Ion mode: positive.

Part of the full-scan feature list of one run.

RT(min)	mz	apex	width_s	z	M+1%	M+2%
6.78	532.385	3.4e4	19	-	-	-
6.79	490.331	7.6e4	3	1	20	4
6.84	428.373	2.8e5	3	1	21	-
6.85	452.313	3.8e5	3	1	18	3
6.87	260.641	9.7e4	4	2	24	-
6.87	520.275	5.0e4	4	1	20	-
6.87	482.546	4.2e4	3	1	7	-
6.88	482.326	8.9e5	3	1	18	2
6.88	341.307	5.9e5	3	1	17	2
6.88	504.307	1.4e5	3	1	18	3
6.88	477.230	3.6e4	4	1	18	-
6.88	454.391	7.5e4	3	1	25	4
6.89	546.353	3.8e5	3	1	20	3
6.90	524.372	1.0e6	3	1	21	3
6.90	281.666	9.5e4	4	2	28	-
6.90	524.603	4.3e4	3	1	8	-
6.91	104.108	6.3e4	4	1	5	-
6.97	124.086	5.7e4	30	-	-	-
6.99	425.215	1.3e5	3	1	16	-
6.99	782.565	7.8e4	2	1	36	-
6.99	725.554	4.3e4	1	1	36	12
6.99	780.547	3.1e4	2	1	40	-
7.00	310.309	5.3e4	2	-	-	-
7.00	269.643	3.7e4	4	-	-	-
7.00	526.293	3.4e4	1	-	-	-
7.00	520.276	2.2e5	4	1	18	-
7.00	538.245	4.4e4	4	1	26	37
7.01	84.958	8.5e5	1	-	-	-
7.01	279.093	6.2e4	1	-	-	-
7.02	504.307	1.7e6	4	1	17	-
7.02	260.641	4.2e5	4	2	20	-
7.02	501.302	3.6e5	3	2	47	-
7.02	477.230	1.6e5	4	1	16	3
7.02	461.265	9.4e4	4	1	18	4
7.02	493.310	6.3e4	4	2	35	-
7.02	504.536	6.0e4	4	1	4	-
7.02	482.330	5.6e6	5	1	52	7
7.02	464.315	1.4e6	4	1	17	2
7.02	341.307	1.0e6	4	1	16	2
7.02	482.551	8.2e5	4	1	15	-
7.02	482.722	2.9e5	4	1	31	-
7.02	963.641	2.4e5	3	1	46	11
7.02	482.834	2.2e5	4	-	-	-
7.02	483.837	1.2e5	4	-	-	-
7.02	310.312	1.0e5	4	1	19	2
7.02	464.535	6.0e4	4	1	9	-
7.02	484.004	5.4e4	4	-	-	-
7.02	985.614	4.9e4	3	1	54	22
7.02	482.946	3.4e4	3	-	-	-
7.04	523.323	4.0e4	4	-	-	-
7.05	525.379	4.1e6	4	1	19	2
7.05	524.607	1.4e6	3	1	15	-
7.05	522.322	3.4e5	3	2	51	-
7.05	524.902	3.3e5	3	-	-	-
7.05	525.901	2.3e5	3	-	-	-
7.05	526.046	1.4e5	3	-	-	-
7.05	506.362	1.4e5	3	1	22	3
7.05	526.180	6.1e4	3	-	-	-
7.05	525.796	1.6e5	3	-	-	-
7.05	525.019	4.7e4	3	-	-	-
7.05	514.333	3.8e4	4	2	69	-
7.06	627.471	7.7e4	3	1	26	6
7.06	282.673	3.1e4	4	-	-	-
7.06	524.380	6.2e6	5	-	-	-
7.06	281.666	5.5e5	4	2	23	-
7.06	543.349	1.7e5	3	2	47	-
7.07	546.356	2.6e6	5	1	25	3
7.07	562.328	1.6e5	4	1	20	8
7.07	546.593	1.1e5	4	1	8	-
7.07	487.282	1.1e5	4	1	19	-
7.07	608.324	7.4e4	4	1	23	5
7.07	290.665	3.5e4	5	2	31	-
7.09	104.108	1.1e5	7	1	5	-
7.13	508.341	2.8e5	3	1	18	3
7.13	530.321	3.6e4	3	1	23	-
7.14	572.368	1.1e5	4	1	24	4
7.15	550.388	4.8e5	3	1	21	3
7.15	294.671	3.5e4	4	2	31	-
7.16	125.985	5.9e4	8	-	-	-
7.19	341.178	4.2e4	3	1	19	-
7.20	303.231	2.3e5	3	1	17	2
7.21	510.294	3.2e4	2	-	-	-
7.22	252.643	1.7e5	4	2	22	-
7.22	485.305	1.1e5	3	2	46	-
7.22	504.281	1.0e5	4	1	20	-
7.22	461.234	7.6e4	4	1	19	-
7.22	312.327	3.2e4	4	1	22	-
7.22	488.534	3.2e4	3	-	-	-
7.22	466.335	4.8e6	5	1	42	9
7.22	488.312	9.2e5	4	1	17	4
7.22	466.549	4.7e5	4	1	17	-
7.22	466.721	1.9e5	3	-	-	-
7.22	466.831	1.3e5	4	-	-	-
7.22	294.317	1.2e5	4	1	19	-
7.22	467.831	7.2e4	3	-	-	-
7.22	445.269	4.9e4	4	1	19	6
7.22	522.249	3.3e4	5	1	29	42
7.22	448.319	3.3e4	4	-	-	-
7.23	456.406	1.2e5	3	1	23	4
7.25	510.391	1.1e5	3	1	21	-
7.25	532.379	8.9e4	5	1	20	-
7.25	482.419	5.5e4	2	1	26	-
7.25	725.555	6.7e4	6	1	35	-
7.26	526.314	2.8e5	9	1	19	-
7.27	548.297	6.5e4	10	1	21	-
7.27	341.304	3.4e4	11	1	23	-
7.28	508.304	3.6e4	7	1	23	-
7.31	492.345	2.7e5	4	1	20	4
7.40	735.417	6.2e4	3	1	38	10
7.40	496.339	4.7e4	4	1	21	-
7.42	492.345	1.5e5	4	-	-	-
7.42	493.339	3.3e4	3	-	-	-
7.43	538.386	4.4e4	3	1	26	-
7.46	329.250	1.6e6	3	1	16	1
7.46	367.194	1.6e5	3	1	18	3
7.46	373.212	1.0e5	3	1	19	2
7.46	311.236	8.9e4	3	1	20	-
7.46	385.167	7.9e4	3	1	22	33
7.46	780.550	5.6e4	5	1	35	-
7.51	214.917	1.1e6	1	-	-	-
7.51	84.958	8.9e5	2	-	-	-
7.55	742.501	7.8e5	2	1	37	7
7.55	368.201	3.9e4	3	2	43	-
7.56	714.469	1.3e6	2	1	30	5
7.56	473.193	8.2e5	3	1	19	3
7.56	307.131	2.6e5	2	1	12	1
7.56	455.180	5.1e4	3	1	21	5
7.56	714.742	4.2e4	2	1	16	-
7.56	473.411	3.7e4	2	1	8	-
7.56	735.398	9.1e5	4	1	33	10
7.56	719.696	4.2e5	3	1	22	4
7.56	719.908	1.8e5	3	1	25	-
7.56	720.042	1.3e5	3	1	51	-
7.56	721.218	5.0e4	2	-	-	-
7.57	719.801	1.6e5	3	-	-	-
7.57	719.427	6.1e6	4	1	58	14
7.57	741.404	1.2e5	2	-	-	-
7.58	717.409	1.7e6	3	1	40	-
7.58	343.196	1.4e5	4	1	17	-
7.58	259.170	8.4e4	3	1	15	-
7.58	327.215	3.1e4	4	1	30	-
7.58	305.248	3.6e6	3	1	20	1
7.58	287.239	3.9e5	3	1	16	2
7.58	361.169	1.6e5	4	1	19	33
7.58	269.227	1.3e5	3	-	-	-
7.58	733.380	8.2e4	3	1	40	-
7.58	305.565	7.2e4	3	1	28	-
7.58	717.678	6.8e4	2	1	17	-
7.58	221.154	6.3e4	3	1	14	-
7.58	235.169	3.8e4	3	-	-	-
7.59	760.583	3.0e5	44	1	34	-
7.59	703.574	1.7e5	38	1	35	11
7.59	758.567	1.3e5	43	1	33	-
7.59	786.599	1.2e5	43	1	33	28
7.59	349.211	1.2e5	4	1	18	2
7.59	480.343	8.8e4	3	1	22	-
7.59	756.551	4.7e4	42	1	35	-
7.60	368.423	8.4e4	3	1	24	3
7.61	282.281	3.1e4	1	1	19	-
7.65	331.264	2.9e5	3	1	18	2
7.68	782.565	8.3e5	3	1	33	-
7.68	263.237	5.6e5	3	1	15	1
7.68	780.551	3.2e5	3	1	34	-
7.68	808.581	3.0e5	4	1	36	-
7.68	725.555	3.0e5	3	1	32	9
7.68	804.550	1.9e5	3	1	36	-
7.68	337.168	1.4e5	4	1	19	36
7.68	245.227	1.3e5	3	1	16	-
7.68	828.550	1.1e5	3	1	37	-
7.68	778.534	1.0e5	3	1	35	-
7.68	807.570	6.5e4	4	-	-	-
7.68	752.522	5.9e4	4	1	34	-
7.68	830.561	5.7e4	3	-	-	-
7.68	281.247	3.7e4	3	-	-	-
7.68	811.598	3.5e4	4	1	28	-
7.68	768.576	3.5e4	4	1	29	-
7.69	325.211	3.2e4	3	1	19	-
7.73	313.275	1.0e5	3	1	16	-
7.77	620.436	4.4e4	78	-	-	-
7.78	510.354	9.4e4	4	1	22	-
7.79	282.222	1.8e5	3	1	16	2
7.79	576.409	5.9e4	73	-	-	-
7.79	512.500	3.4e4	3	1	32	5
7.80	552.401	6.5e4	4	1	26	-
7.80	574.385	3.4e4	4	1	26	-
7.82	339.288	3.9e4	4	1	19	-
7.82	536.370	5.6e4	4	-	-	-
7.84	307.264	1.2e5	3	1	16	2
7.85	196.171	2.3e5	85	1	11	-
7.85	363.183	3.3e4	3	1	19	36
7.85	90.507	4.3e4	26	-	-	-
7.88	532.385	5.2e4	71	-	-	-
7.88	488.357	3.6e4	70	-	-	-
7.91	141.983	3.9e4	25	-	-	-
7.93	139.989	1.1e5	26	-	-	-
7.97	494.362	1.0e6	3	1	20	-
7.97	516.344	3.4e5	4	1	20	-
7.97	538.328	5.2e4	5	1	22	-
7.97	494.586	4.6e4	3	1	9	-
8.00	333.277	3.9e4	3	1	21	-
